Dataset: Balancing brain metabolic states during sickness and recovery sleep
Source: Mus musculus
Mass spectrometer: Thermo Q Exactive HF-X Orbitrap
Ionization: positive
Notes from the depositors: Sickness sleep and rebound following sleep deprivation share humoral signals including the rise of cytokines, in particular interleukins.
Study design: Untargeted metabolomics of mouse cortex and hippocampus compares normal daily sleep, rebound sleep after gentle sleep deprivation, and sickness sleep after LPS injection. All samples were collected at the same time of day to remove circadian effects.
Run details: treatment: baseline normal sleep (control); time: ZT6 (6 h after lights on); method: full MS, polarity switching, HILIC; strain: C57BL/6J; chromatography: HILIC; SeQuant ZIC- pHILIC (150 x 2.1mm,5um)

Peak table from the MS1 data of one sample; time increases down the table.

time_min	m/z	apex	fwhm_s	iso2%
0.08	85.076	1.1e6	5	-
0.08	103.086	3.8e5	5	-
0.12	212.091	4.5e5	18	-
0.15	152.128	1.4e6	54	-
0.19	98.071	1.2e6	24	-
0.19	73.076	6.7e5	8	-
0.33	112.087	7.2e5	24	-
0.33	110.071	3.9e5	6	-
0.38	85.076	6.1e5	5	-
0.61	214.091	1.7e6	37	-
0.65	212.089	2.8e5	23	-
0.75	85.076	2.0e6	5	-
0.75	98.071	1.8e6	5	-
0.75	112.087	1.0e6	6	-
0.75	86.060	9.1e5	34	-
0.75	103.087	7.7e5	6	-
0.75	110.071	6.7e5	5	-
0.75	126.102	6.4e5	6	-
0.75	138.066	3.2e5	7	-
0.75	115.087	2.7e5	5	-
0.75	101.035	2.6e5	5	-
0.75	128.082	2.4e5	6	-
0.75	179.093	1.9e5	7	-
0.75	138.102	1.9e5	11	-
0.75	117.066	1.7e5	7	-
0.75	155.093	1.5e5	14	-
0.75	181.108	1.4e5	8	-
0.75	142.061	1.1e5	15	-
0.92	85.076	1.8e6	5	-
0.92	103.087	4.8e5	7	-
0.96	86.060	9.1e5	5	-
1.03	190.107	1.9e6	22	-
1.03	126.102	4.9e5	6	-
1.03	111.092	3.2e5	6	-
1.03	212.090	3.2e5	19	-
1.03	138.102	1.2e5	9	-
1.09	98.071	2.0e6	5	-
1.09	85.076	1.8e6	5	-
1.09	112.087	1.1e6	5	-
1.09	140.082	8.4e5	5	-
1.09	110.071	7.7e5	5	-
1.09	84.056	6.0e5	7	-
1.09	122.071	5.3e5	10	-
1.09	137.082	5.3e5	5	-
1.09	97.076	4.7e5	8	-
1.09	103.087	4.3e5	6	-
1.09	179.093	3.9e5	7	-
1.09	125.082	3.8e5	7	-
1.09	123.066	3.7e5	9	-
1.09	136.087	3.4e5	5	-
1.09	152.082	3.4e5	5	-
1.09	165.077	3.1e5	7	-
1.09	149.082	2.9e5	7	-
1.09	87.055	2.8e5	5	-
1.09	126.066	2.6e5	8	-
1.09	163.098	2.4e5	14	-
1.09	167.093	2.3e5	5	-
1.09	156.077	2.3e5	6	-
1.09	154.097	2.0e5	9	-
1.09	100.050	1.9e5	10	-
1.09	193.108	1.8e5	8	-
1.09	150.066	1.6e5	47	-
1.09	115.086	1.6e5	17	-
1.09	175.098	1.5e5	9	-
1.09	108.056	1.4e5	17	-
1.09	170.092	1.3e5	22	-
1.09	206.103	1.3e5	14	-
1.09	115.050	1.2e5	22	-
1.09	134.071	1.2e5	8	-
1.09	182.092	1.1e5	11	-
1.11	124.097	1.3e6	6	-
1.18	417.920	1.3e5	7	-
1.20	484.787	1.4e5	8	-
1.20	323.527	1.4e5	6	-
1.22	578.359	1.8e5	9	-
1.22	344.423	1.7e5	8	-
1.24	475.296	9.6e5	9	-
1.24	710.318	4.7e5	9	-
1.24	492.323	4.7e5	16	-
1.24	288.688	2.2e5	7	-
1.24	419.234	1.8e5	7	-
1.24	288.939	1.7e5	7	-
1.24	568.456	1.6e5	7	-
1.24	478.973	1.4e5	7	-
1.24	363.171	1.1e5	6	-
1.26	515.289	3.1e6	9	4
1.26	214.091	1.7e6	27	-
1.26	352.297	1.1e6	8	-
1.26	82.989	6.3e5	11	-
1.26	263.008	5.2e5	9	-
1.26	434.779	5.0e5	9	-
1.26	290.189	4.5e5	9	-
1.26	532.315	4.0e5	9	-
1.26	384.581	4.0e5	8	-
1.26	359.482	2.2e5	6	-
1.26	540.425	2.0e5	8	-
1.26	359.733	1.7e5	7	-
1.26	371.315	1.5e5	8	-
1.26	530.300	1.4e5	7	-
1.26	537.271	1.3e5	6	-
1.26	244.997	1.2e5	6	-
1.26	576.870	1.1e5	5	-
1.28	551.334	2.3e6	9	6
1.28	568.360	4.3e5	8	-
1.28	618.352	2.3e5	9	-
1.28	181.026	2.0e5	7	-
1.28	350.206	1.7e5	7	-
1.28	124.016	1.6e5	6	-
1.30	293.190	1.3e6	9	-
1.30	554.306	7.5e5	8	-
1.30	469.328	7.1e5	10	-
1.30	449.148	5.7e5	8	-
1.30	343.198	3.4e5	8	-
1.30	548.334	3.2e5	9	-
1.30	836.542	1.2e5	5	-
1.30	281.042	1.1e5	6	-
1.32	295.190	7.4e5	4	-
1.32	466.175	4.3e5	8	-
1.32	585.373	3.0e5	6	-
1.32	212.089	2.9e5	34	-
1.32	650.349	1.3e5	5	-
1.33	416.227	2.8e5	4	-
1.33	179.093	2.4e5	6	-
1.35	417.158	7.9e5	8	-
1.37	663.453	3.2e6	9	-
1.37	800.504	1.9e6	11	-
1.37	610.183	1.0e6	7	-
1.37	480.315	8.1e5	4	-
1.39	178.866	3.2e6	9	-
1.39	657.374	2.7e6	10	-
1.39	715.434	2.5e6	10	-
1.39	178.868	2.4e6	9	-
1.39	601.311	2.1e6	8	-
1.39	79.607	2.1e6	7	-
1.39	536.165	1.8e6	14	-
1.39	219.174	1.6e6	10	-
1.39	135.080	1.6e6	3	-
1.39	699.501	1.4e6	17	-
1.39	715.624	1.4e6	8	-
1.39	219.170	1.3e6	11	-
1.39	728.447	1.1e6	10	-
1.39	371.101	1.0e6	10	-
1.39	680.479	1.0e6	7	-
1.39	638.336	9.1e5	9	-
1.39	118.297	7.9e5	8	-
1.39	681.471	7.2e5	4	-
1.39	179.116	7.1e5	6	-
1.39	81.161	6.6e5	7	-
1.39	355.069	5.9e5	7	-
1.39	76.781	5.0e5	4	-
1.39	121.065	4.2e5	6	-
1.41	597.556	2.1e6	6	-
1.41	120.088	1.9e6	6	-
1.41	205.122	1.6e6	12	-
1.41	719.423	1.6e6	10	-
1.41	641.378	1.5e6	11	-
1.41	621.309	1.5e6	8	-
1.41	163.112	1.5e6	7	-
1.41	715.500	1.4e6	6	-
1.41	147.080	1.3e6	3	-
1.41	548.300	1.3e6	9	-
1.41	118.296	1.1e6	11	-
1.41	674.400	9.5e5	7	-
1.41	713.436	9.3e5	8	-
1.41	762.453	7.7e5	6	-
1.41	511.243	7.5e5	6	-
1.41	81.162	5.6e5	4	-
1.43	531.273	2.8e6	9	-
1.43	444.440	2.1e6	9	-
1.43	441.338	1.7e6	23	-
1.43	133.063	1.5e6	14	-
1.43	95.049	1.1e6	18	-
1.43	554.381	9.3e5	20	-
1.43	728.482	9.3e5	6	-
1.43	221.117	9.3e5	19	-
1.45	140.011	2.1e6	10	-
1.45	420.253	1.9e6	10	-
1.45	468.441	1.8e6	8	-
1.45	382.300	1.7e6	26	-
1.45	208.169	1.4e6	19	-
1.45	177.087	1.2e6	20	-
1.45	193.159	8.3e5	7	-
1.45	181.158	8.1e5	6	-
1.47	743.638	2.9e6	25	-
1.47	435.247	2.8e6	16	-
1.47	198.185	2.8e6	19	-
1.47	296.258	2.7e6	18	-
1.47	518.274	2.2e6	19	-
1.47	284.323	2.1e6	6	-
1.47	631.336	1.7e6	13	-
1.47	416.197	1.7e6	10	-
1.47	188.128	1.6e6	18	-
1.47	450.378	1.5e6	12	-
1.47	191.143	1.5e6	16	-
1.47	112.828	1.3e6	16	-
1.47	648.363	9.9e5	9	-
1.47	151.015	9.0e5	18	-
1.47	112.829	8.5e5	18	-
1.47	700.505	7.5e5	10	-
1.47	760.646	6.7e5	22	-
